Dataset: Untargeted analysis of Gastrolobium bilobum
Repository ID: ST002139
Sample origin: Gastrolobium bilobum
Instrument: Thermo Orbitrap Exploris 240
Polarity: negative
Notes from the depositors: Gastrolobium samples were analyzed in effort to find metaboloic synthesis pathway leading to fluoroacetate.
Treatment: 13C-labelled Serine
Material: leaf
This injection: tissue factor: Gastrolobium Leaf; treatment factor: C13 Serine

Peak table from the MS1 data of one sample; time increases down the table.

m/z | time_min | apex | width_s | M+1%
240.8709 | 2.26 | 5.3e4 | 5 | -
401.1299 | 2.26 | 8.5e4 | 1 | -
129.9758 | 2.26 | 1.5e5 | 1 | -
258.9158 | 2.26 | 1.5e5 | 4 | -
316.9480 | 2.26 | 8.1e4 | 4 | -
170.8709 | 2.26 | 5.1e4 | 3 | -
146.9660 | 2.27 | 5.3e5 | 3 | -
182.9777 | 2.27 | 9.6e4 | 2 | -
328.9039 | 2.27 | 6.9e4 | 3 | -
254.9265 | 2.27 | 5.0e4 | 3 | -
200.0176 | 2.28 | 8.5e4 | 1 | -
233.1507 | 2.28 | 5.0e4 | 1 | -
331.9843 | 2.28 | 1.4e5 | 1 | -
290.9524 | 2.28 | 9.1e4 | 9 | -
209.0302 | 2.28 | 7.1e4 | 4 | -
138.8601 | 2.28 | 6.6e4 | 2 | -
324.0937 | 2.28 | 6.3e4 | 1 | -
273.9709 | 2.28 | 5.1e4 | 1 | -
133.0143 | 2.28 | 4.3e5 | 2 | -
305.0491 | 2.28 | 3.8e5 | 2 | 12
248.9219 | 2.28 | 1.6e5 | 2 | -
216.9285 | 2.28 | 1.5e5 | 2 | -
188.9419 | 2.28 | 1.2e5 | 1 | -
355.0460 | 2.28 | 1.2e5 | 1 | -
251.9892 | 2.28 | 1.1e5 | 2 | -
391.8712 | 2.28 | 7.0e4 | 3 | -
185.9474 | 2.28 | 6.7e4 | 1 | -
175.0612 | 2.28 | 5.4e4 | 1 | -
229.9372 | 2.29 | 5.0e5 | 2 | 5
289.0329 | 2.29 | 2.5e5 | 1 | -
164.9571 | 2.29 | 1.9e5 | 3 | -
194.9465 | 2.29 | 1.7e5 | 2 | -
168.9813 | 2.29 | 1.5e5 | 1 | -
314.9054 | 2.29 | 9.5e4 | 1 | -
249.9423 | 2.29 | 8.2e4 | 1 | -
357.1038 | 2.29 | 5.3e4 | 1 | -
200.9863 | 2.29 | 5.1e4 | 2 | -
96.9696 | 2.29 | 5.7e5 | 2 | -
233.9295 | 2.29 | 2.5e5 | 2 | -
362.8754 | 2.29 | 2.5e5 | 4 | 29
176.9360 | 2.29 | 8.3e4 | 1 | -
237.8976 | 2.29 | 6.7e4 | 3 | -
155.8742 | 2.29 | 6.7e4 | 5 | -
161.8846 | 2.29 | 5.7e4 | 3 | -
143.9520 | 2.29 | 5.6e4 | 2 | -
294.8713 | 2.29 | 5.2e4 | 2 | -
336.8876 | 2.29 | 5.1e4 | 2 | -
390.8705 | 2.29 | 2.1e5 | 4 | -
218.9652 | 2.29 | 1.1e5 | 4 | -
204.0856 | 2.29 | 7.7e4 | 1 | -
284.9160 | 2.29 | 8.9e4 | 1 | -
186.9343 | 2.29 | 5.4e4 | 2 | -
182.9996 | 2.30 | 9.7e4 | 1 | -
159.8868 | 2.30 | 6.9e4 | 2 | -
316.8536 | 2.30 | 6.3e4 | 2 | -
136.8631 | 2.30 | 3.5e5 | 6 | -
196.8944 | 2.30 | 1.1e5 | 3 | -
202.0729 | 2.30 | 5.9e4 | 2 | -
227.0531 | 2.30 | 5.8e4 | 2 | -
198.8947 | 2.30 | 5.5e4 | 2 | -
264.8819 | 2.30 | 9.1e4 | 3 | -
228.0643 | 2.30 | 5.8e4 | 4 | -
68.9959 | 2.31 | 1.2e5 | 1 | -
332.8694 | 2.31 | 7.0e4 | 2 | -
146.9660 | 2.31 | 3.5e5 | 2 | -
160.8420 | 2.31 | 5.1e4 | 1 | -
232.9447 | 2.31 | 6.8e4 | 4 | -
93.0079 | 2.32 | 4.7e5 | 1 | -
182.9999 | 2.32 | 9.7e4 | 1 | -
170.8708 | 2.32 | 6.3e4 | 1 | -
88.0040 | 2.32 | 5.1e4 | 3 | -
328.9039 | 2.32 | 5.1e4 | 2 | -
276.0337 | 2.32 | 4.0e5 | 2 | 10
327.0310 | 2.32 | 5.6e4 | 3 | -
197.9632 | 2.32 | 1.0e5 | 2 | -
255.9874 | 2.33 | 1.2e5 | 2 | -
180.8997 | 2.33 | 9.2e4 | 1 | -
253.9869 | 2.33 | 8.5e4 | 1 | -
222.0497 | 2.33 | 1.3e5 | 2 | -
135.0299 | 2.33 | 9.3e4 | 2 | -
227.0610 | 2.33 | 5.8e4 | 3 | -
309.0793 | 2.33 | 9.4e4 | 2 | -
253.9584 | 2.33 | 7.1e4 | 1 | -
89.0244 | 2.34 | 5.2e5 | 9 | -
219.0147 | 2.34 | 9.0e4 | 2 | -
251.9606 | 2.34 | 8.5e4 | 2 | -
163.0613 | 2.34 | 8.0e4 | 1 | -
387.0222 | 2.34 | 6.8e4 | 1 | -
209.0667 | 2.34 | 5.4e5 | 2 | 10
131.0826 | 2.34 | 5.0e5 | 1 | -
347.2162 | 2.34 | 3.4e5 | 1 | 11
149.0455 | 2.34 | 3.4e5 | 2 | -
174.1014 | 2.34 | 1.1e5 | 1 | -
447.1409 | 2.34 | 1.0e5 | 1 | -
129.0193 | 2.34 | 9.7e4 | 3 | -
233.0279 | 2.34 | 7.4e4 | 1 | -
99.0088 | 2.34 | 7.4e4 | 1 | -
273.0291 | 2.34 | 7.1e4 | 1 | -
521.3279 | 2.34 | 6.4e4 | 1 | -
328.1742 | 2.34 | 6.1e4 | 1 | -
445.1929 | 2.34 | 6.0e4 | 1 | -
273.0204 | 2.34 | 5.6e4 | 1 | -
112.9993 | 2.34 | 5.4e4 | 3 | -
193.0354 | 2.34 | 5.3e4 | 3 | -
241.0918 | 2.34 | 5.2e5 | 1 | 10
393.2217 | 2.34 | 2.9e5 | 1 | -
567.3330 | 2.34 | 2.0e5 | 1 | -
319.0346 | 2.34 | 1.8e5 | 1 | -
369.1980 | 2.34 | 1.4e5 | 1 | -
219.1098 | 2.34 | 1.3e5 | 1 | -
271.0813 | 2.34 | 9.6e4 | 1 | -
156.0778 | 2.34 | 7.7e4 | 1 | -
415.2038 | 2.34 | 6.8e4 | 1 | -
89.0244 | 2.35 | 4.9e5 | 1 | -
180.9731 | 2.35 | 1.2e5 | 2 | -
449.1415 | 2.35 | 5.6e4 | 1 | -
321.0350 | 2.35 | 1.4e5 | 2 | -
182.9778 | 2.35 | 1.1e5 | 4 | -
129.9758 | 2.35 | 1.7e5 | 1 | -
275.0296 | 2.35 | 9.1e4 | 2 | -
227.0545 | 2.35 | 7.4e4 | 3 | -
132.9918 | 2.35 | 5.3e5 | 7 | -
146.9233 | 2.35 | 4.0e5 | 1 | -
102.9335 | 2.35 | 7.9e4 | 1 | -
389.0226 | 2.35 | 5.9e4 | 1 | -
118.9926 | 2.36 | 1.7e5 | 16 | -
146.9660 | 2.36 | 1.6e5 | 1 | -
326.9033 | 2.36 | 5.5e4 | 1 | -
363.8761 | 2.36 | 5.1e4 | 1 | -
100.9047 | 2.36 | 6.5e4 | 2 | -
240.8709 | 2.36 | 5.3e4 | 6 | -
235.9261 | 2.36 | 3.5e5 | 2 | -
150.9344 | 2.36 | 9.8e4 | 2 | -
239.9031 | 2.36 | 9.3e4 | 2 | -
162.8934 | 2.36 | 7.4e4 | 2 | -
148.9188 | 2.37 | 4.3e5 | 2 | -
285.9086 | 2.37 | 1.6e5 | 2 | -
130.9396 | 2.37 | 1.2e5 | 2 | -
488.7885 | 2.37 | 1.2e5 | 1 | -
408.8466 | 2.37 | 1.2e5 | 2 | -
211.9145 | 2.37 | 8.8e4 | 2 | -
410.8425 | 2.37 | 8.0e4 | 2 | -
486.7893 | 2.37 | 7.1e4 | 2 | -
163.9136 | 2.37 | 6.6e4 | 2 | -
492.7818 | 2.37 | 6.3e4 | 1 | -
262.9117 | 2.37 | 5.9e4 | 3 | -
148.9391 | 2.37 | 2.7e5 | 2 | -
209.9190 | 2.37 | 1.9e5 | 2 | -
102.9335 | 2.37 | 1.8e5 | 1 | -
344.8511 | 2.37 | 1.7e5 | 1 | -
490.7853 | 2.37 | 1.2e5 | 1 | -
335.8910 | 2.37 | 1.0e5 | 2 | -
100.9050 | 2.37 | 7.9e4 | 3 | -
187.8888 | 2.37 | 7.0e4 | 3 | -
207.9312 | 2.37 | 6.5e4 | 1 | -
392.8372 | 2.37 | 6.3e4 | 2 | -
150.9164 | 2.37 | 5.9e4 | 2 | -
292.9815 | 2.37 | 5.4e4 | 2 | -
257.9134 | 2.37 | 5.4e4 | 2 | -
196.9219 | 2.37 | 1.2e5 | 2 | -
182.9994 | 2.37 | 9.5e4 | 2 | -
104.9290 | 2.37 | 9.4e4 | 1 | -
351.8676 | 2.37 | 7.1e4 | 2 | -
173.9262 | 2.37 | 6.6e4 | 3 | -
390.8399 | 2.37 | 6.3e4 | 2 | -
225.8973 | 2.37 | 7.1e4 | 1 | -
227.0570 | 2.37 | 6.4e4 | 1 | -
357.8496 | 2.37 | 6.2e4 | 2 | -
343.8566 | 2.37 | 5.6e4 | 1 | -
338.8591 | 2.38 | 3.5e5 | 2 | 15
388.8415 | 2.38 | 1.0e5 | 3 | -
359.8455 | 2.38 | 6.6e4 | 1 | -
226.9093 | 2.38 | 5.5e4 | 2 | -
165.9292 | 2.38 | 5.1e4 | 2 | -
260.9162 | 2.38 | 1.5e5 | 4 | -
328.8302 | 2.38 | 5.4e4 | 2 | -
275.8798 | 2.38 | 6.3e4 | 2 | -
193.9267 | 2.38 | 6.5e4 | 1 | -
146.0347 | 2.38 | 5.4e4 | 5 | -
328.9040 | 2.38 | 9.8e4 | 3 | -
89.0244 | 2.39 | 5.0e5 | 3 | -
406.8467 | 2.39 | 8.2e4 | 3 | -
227.0548 | 2.39 | 5.6e4 | 1 | -
82.9719 | 2.39 | 5.0e4 | 10 | -
238.8702 | 2.39 | 5.7e4 | 3 | -
112.0152 | 2.39 | 5.5e4 | 9 | -
132.9918 | 2.40 | 5.1e5 | 3 | -
161.8846 | 2.40 | 6.2e4 | 6 | -
474.8344 | 2.40 | 5.2e4 | 5 | -
93.0079 | 2.41 | 4.7e5 | 8 | -
259.0435 | 2.41 | 1.5e5 | 4 | -
226.8011 | 2.41 | 5.2e4 | 5 | -
68.9960 | 2.41 | 1.2e5 | 5 | -
155.8742 | 2.41 | 7.5e4 | 4 | -
228.9792 | 2.41 | 7.3e4 | 3 | -
144.8944 | 2.41 | 5.0e4 | 7 | -
276.0337 | 2.42 | 1.8e5 | 3 | -
182.9989 | 2.42 | 1.1e5 | 2 | -
248.9605 | 2.42 | 8.8e4 | 4 | -
80.0016 | 2.42 | 6.5e4 | 2 | -
